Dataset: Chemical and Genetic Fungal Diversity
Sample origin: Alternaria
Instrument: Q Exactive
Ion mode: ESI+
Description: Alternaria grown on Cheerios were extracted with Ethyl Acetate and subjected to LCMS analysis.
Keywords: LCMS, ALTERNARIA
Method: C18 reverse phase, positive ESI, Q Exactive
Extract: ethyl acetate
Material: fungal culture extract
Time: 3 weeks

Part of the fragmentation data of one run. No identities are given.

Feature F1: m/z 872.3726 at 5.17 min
strong (>30%): 675.2674 465.1064 448.1286 447.0957 422.0884 392.0662
medium (5-30%): 676.2711 657.2559 478.1643 466.1088 449.1298 446.1367 429.0851 423.0909 404.0765 393.0796 391.0686 386.0667 376.0827 375.0748 347.0811 338.1165 336.0030 325.0597 288.0520 270.0418
weak (<5%): 616.2500 390.0662

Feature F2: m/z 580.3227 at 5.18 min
strong (>30%): 580.3236 383.2183 229.1559 177.0519
medium (5-30%): 384.2217 220.0939
weak (<5%): 507.0239 391.0714 343.2253 315.0652 307.0121 230.1591 198.1121 189.1635 188.0732 187.1481 155.0701 147.1167 145.1008 133.1010 123.0438 121.1011 119.0854 109.1010 107.0854 95.0853 95.0489 81.0698

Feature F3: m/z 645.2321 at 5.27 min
strong (>30%): 448.1278 392.0653
medium (5-30%): 449.1307 393.0683 345.0157 336.0031
weak (<5%): 447.1358 419.0898 391.0626 374.0552 363.0251 350.0546 337.0060 334.9947 280.0494 278.9817 180.1014

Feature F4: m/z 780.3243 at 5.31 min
strong (>30%): 583.2195 391.0701 307.0129
medium (5-30%): 584.2237 582.2645 499.1643 448.1277 443.1742 432.0963 419.1749 409.0805 392.0711 383.1819 363.0762 362.1160 359.1171 335.0078
weak (<5%): 583.0945 546.2425 531.1531 444.1793 389.0764 386.1127 381.0853 363.1193 336.0076 334.0733 308.0154

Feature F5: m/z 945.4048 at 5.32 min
strong (>30%): 448.1275 392.0652
medium (5-30%): 748.2972 594.2130 449.1305 393.0681 336.0029
weak (<5%): 945.4012 749.3012 595.2147 551.1951 489.1545 454.1659 447.1365 446.1324 419.1734 419.0885 391.0673 390.0701 374.0552 350.0547 345.0155 334.9937 278.9820

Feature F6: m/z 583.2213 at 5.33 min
strong (>30%): 583.2193 391.0700 335.0076 307.0128
medium (5-30%): 499.1642 443.1737 432.0964 409.0804 392.0750 363.0748 362.1158 359.1169
weak (<5%): 546.2420 531.1537 444.1792 386.1131 381.0860 363.1197 362.0686 353.0910 336.0877 336.0103 334.0729 334.0355 315.0647 308.0157 288.0515 265.0022

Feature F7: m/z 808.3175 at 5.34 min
strong (>30%): 611.2153 448.1277 392.0659 391.0702
medium (5-30%): 777.3467 612.2182 593.2040 449.1303 447.2356 446.1329 443.2400 432.0956 419.1743 417.1572 414.1105 405.1603 396.1003 393.0682 390.0705 383.1816 363.0747 352.1114 336.0036 335.0077 307.0129 275.0716 243.1366 121.1009

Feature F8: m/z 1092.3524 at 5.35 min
strong (>30%): 448.1273 392.0649
medium (5-30%): 449.1303 393.0677 345.0153 336.0027
weak (<5%): 447.1349 446.1320 419.0883 391.0688 390.0698 374.0547 363.0257 350.0545 337.0056 334.9943 293.9921 280.0492 278.9814

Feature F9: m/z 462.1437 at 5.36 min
strong (>30%): 462.1446 406.0810
medium (5-30%): 445.2174 443.2761 431.2023 429.1862 426.2709 425.2668 407.2565 407.0838 388.0703 359.0312 350.0561 350.0171 283.1686 281.2661 198.1121 113.0573 85.0628
weak (<5%): 444.2802 430.1888 408.2600 337.2149 322.0607 293.9933 292.9978 280.2632 179.0701

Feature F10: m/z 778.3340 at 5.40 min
strong (>30%): 778.3340 435.1450 417.1345 277.0876
medium (5-30%): 760.3232 556.1735 458.1614 434.1382 418.1377 416.1269 399.1228 398.1163 371.1292 352.1113 309.0775 295.0977 294.0905 276.0796 275.0701 274.0638 229.0666
weak (<5%): 638.2881 554.1580 448.1262 436.1483 414.1107 385.1971 381.1124

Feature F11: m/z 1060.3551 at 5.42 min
strong (>30%): 448.1275 392.0652
medium (5-30%): 1060.3523 700.1530 668.1576 666.1432 449.1306 430.0922 417.1341 415.1196 393.0680 336.0029 309.0777 179.0697
weak (<5%): 864.2525 863.2452 614.2377 612.2226 567.1397 548.1443 528.1119 504.1171 486.1038 472.1764 397.1082 374.0558 345.0155 277.0875

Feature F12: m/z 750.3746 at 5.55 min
strong (>30%): 750.3757 542.1952 403.1553 384.1372 263.1086
medium (5-30%): 732.3666 421.1654 420.1579 416.1260 402.1477 401.2322 401.1390 385.1425 372.2224 371.2193 354.1269 352.1107 334.0123 314.2681 295.0981 262.1001 261.0925 260.0843 259.0769 258.0695 243.0825 230.0747 229.0665

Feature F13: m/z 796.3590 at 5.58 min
strong (>30%): 599.2521 448.1278 392.0673 391.0702 307.0129
medium (5-30%): 600.2554 581.2411 569.2412 459.2054 449.1310 432.0964 429.1951 419.1728 409.0810 402.1483 393.0687 384.1372 363.0749 336.0041 335.0077
weak (<5%): 450.1321 433.0999 394.0691 374.0610 366.1264 345.0173 334.0726 308.0164

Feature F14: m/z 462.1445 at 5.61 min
strong (>30%): 462.1439 406.0810
medium (5-30%): 431.2026 407.0839 388.0706 359.0313 350.0565 350.0180 299.0882
weak (<5%): 445.2173 443.2741 433.1036 429.1857 425.2609 405.0769 392.0644 351.0209 349.0105 322.0603 293.9933 292.9974 283.1686 282.2782 199.0575 139.0751 85.0647 81.0697 71.0491

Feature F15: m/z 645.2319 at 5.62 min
strong (>30%): 448.1278 392.0654
medium (5-30%): 449.1307 393.0682 345.0155 336.0031
weak (<5%): 419.0898 391.0609 374.0548 350.0547 337.0056 334.9949 280.0496 278.9815 180.1012

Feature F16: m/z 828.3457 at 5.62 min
strong (>30%): 448.1278 392.0653
medium (5-30%): 449.1308 393.0681 336.0031
weak (<5%): 489.1544 480.1252 453.2235 450.1322 447.1382 446.1339 437.1088 436.1071 419.1749 419.0906 394.0682 391.0625 390.0724 374.0552 362.2078 350.0545 345.0158 337.0059 334.9950 316.2837 278.9819 135.0802 107.0853

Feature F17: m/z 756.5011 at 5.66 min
strong (>30%): 441.2261 316.2838 277.1065 60.0445
medium (5-30%): 442.2290 317.2872 298.2734 280.2630
weak (<5%): 448.1281 399.2131 397.1975 392.0652 378.2352 377.2320 278.1100 259.0962 249.1114 233.0806 215.0698 205.0856 187.0750 121.1010 109.1010 95.0853 83.0854 81.0697 69.0699 67.0543

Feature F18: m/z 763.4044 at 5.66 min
strong (>30%): 566.2998 448.1280 392.0655 312.0758 311.0680 286.0604 230.9820 212.9713
medium (5-30%): 567.3030 548.2896 518.2787 506.2545 505.2478 487.2368 449.1308 433.1887 393.0680 341.0784 336.0030 325.0589 324.0766 310.0595 288.0516 287.0426 279.1260 270.0416 253.9978 226.9507

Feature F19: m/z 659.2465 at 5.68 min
strong (>30%): 462.1433 448.1278 406.0809 392.0654
medium (5-30%): 463.1462 449.1310 407.0836 393.0684 359.0312 350.0561 350.0179 336.0032
weak (<5%): 444.1220 433.1030 419.0874 405.0744 391.0655 388.0710 374.0549 349.0104 345.0156 322.0601 316.2838 293.9918 292.9975 207.0986 177.0880 60.0445

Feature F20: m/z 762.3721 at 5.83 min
strong (>30%): 454.1509 448.1277 392.0653
medium (5-30%): 565.2679 547.2570 449.1308 446.1325 425.1461 424.1403 419.1761 401.2286 400.2167 399.2131 393.0683 390.0704 385.2342 345.0154 336.0032 318.2995 310.0561 275.0570 245.1507 177.0518 60.0445
weak (<5%): 455.1546 319.3025 288.0521 270.0414

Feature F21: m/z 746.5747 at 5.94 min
strong (>30%): 385.2341 318.2994 60.0445
medium (5-30%): 448.1285 392.0652 386.2374 319.3027 300.2890 282.2787 177.0519
weak (<5%): 449.1315 393.0686 389.0766 388.0709 384.2213 383.2182 301.2925 283.2825 270.2786 264.2679 231.1716 193.1050 192.1017 165.1103 164.1064 95.0853 81.0698 74.0599

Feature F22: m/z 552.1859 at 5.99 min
strong (>30%): 253.1064 181.0491 179.0698 163.0385
medium (5-30%): 300.0859 235.0959 138.0547 120.0441
weak (<5%): 534.2827 415.1386 398.2311 397.2554 380.2184 254.1099 236.0996 191.1060 184.0729 182.0523 180.0733 170.1536 164.0419 150.0544 145.1009 109.1010 95.0853 81.0696

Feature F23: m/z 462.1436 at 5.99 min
strong (>30%): 462.1427 406.0807
medium (5-30%): 407.0837 388.0708 359.0313 350.0567 350.0182
weak (<5%): 445.2132 433.1033 405.0784 392.0654 377.0410 373.0458 364.0735 360.0349 351.0204 349.0484 349.0099 322.0602 293.9926 292.9971 198.1117 119.0853 109.1008 107.0852 95.0852 81.0697 69.0699

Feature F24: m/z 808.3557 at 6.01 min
strong (>30%): 448.1274 392.0650
medium (5-30%): 449.1304 393.0679 336.0029
weak (<5%): 447.1363 446.1327 419.0884 391.0678 390.0700 374.0549 350.0544 345.0155 337.0055 334.9948 278.9812

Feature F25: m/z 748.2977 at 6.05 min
strong (>30%): 748.2981 391.0703 335.0077 307.0129
medium (5-30%): 609.2580 608.2525 552.2000 551.1959 533.1848 523.2059 522.1483 432.0948 412.1559 411.1488 409.0803 407.1250 392.0768 383.1536 382.1081 381.1381 363.0749 350.0551 334.0732 308.0159 294.2784
weak (<5%): 505.1918 384.1599 359.1161

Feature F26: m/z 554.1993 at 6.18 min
strong (>30%): 179.0699 163.0386
medium (5-30%): 300.0858 255.1220 181.0491 180.0734
weak (<5%): 535.2851 513.2794 434.1130 399.2148 381.2218 378.0492 368.2272 337.2729 237.1118 198.1123 197.0803 177.0522 170.1534 165.0542 164.0420 153.0907 150.0546 138.0547 120.0439 109.1009 95.0855 81.0697

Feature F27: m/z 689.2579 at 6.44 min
strong (>30%): 492.1542 448.1278 392.0653
medium (5-30%): 493.1566 461.1345 460.1280 449.1311 436.0914 406.0804 405.0721 404.0654 393.0681 350.0183 348.0026 345.0159 336.0032
weak (<5%): 657.2341 462.1427 445.1035 437.0938 431.0873 419.0861 376.0712 374.0544 334.9944 154.0492 95.0853 60.0445

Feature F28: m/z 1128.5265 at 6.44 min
strong (>30%): 607.3151 448.1278 410.2101 392.0653 336.1736 325.0598 313.0599
medium (5-30%): 769.3666 608.3182 572.2629 533.2785 449.1312 411.2145 393.0683 365.0541 355.1920 343.0705 339.2884 337.1791 336.0033 312.0513 311.0413 310.0602 288.0520 287.0443 270.0414 230.9818 212.9712

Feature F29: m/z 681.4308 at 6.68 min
strong (>30%): 681.4293 541.3852
medium (5-30%): 638.3015 610.2625 542.3884 466.1335 465.1307 413.1588 326.0673 271.2050 253.1945
weak (<5%): 611.2625 609.2586 607.2990 448.1254 441.1895 439.1458 438.1420 412.1562 374.1035 364.0706 355.2624 351.2144 288.0520 270.0410 147.1162 121.1009 109.1009

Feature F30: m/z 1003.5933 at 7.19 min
strong (>30%): 680.3083 637.2910 609.2595 465.1304 412.1555
medium (5-30%): 681.3113 662.2983 638.2952 610.2629 485.2213 483.2056 466.1332 463.1493 448.1264 447.1167 442.2026 440.1874 438.1429 421.1405 364.0706
weak (<5%): 512.2080 453.1823 413.1594 406.0798 341.0908 336.0754 189.1269 147.1165
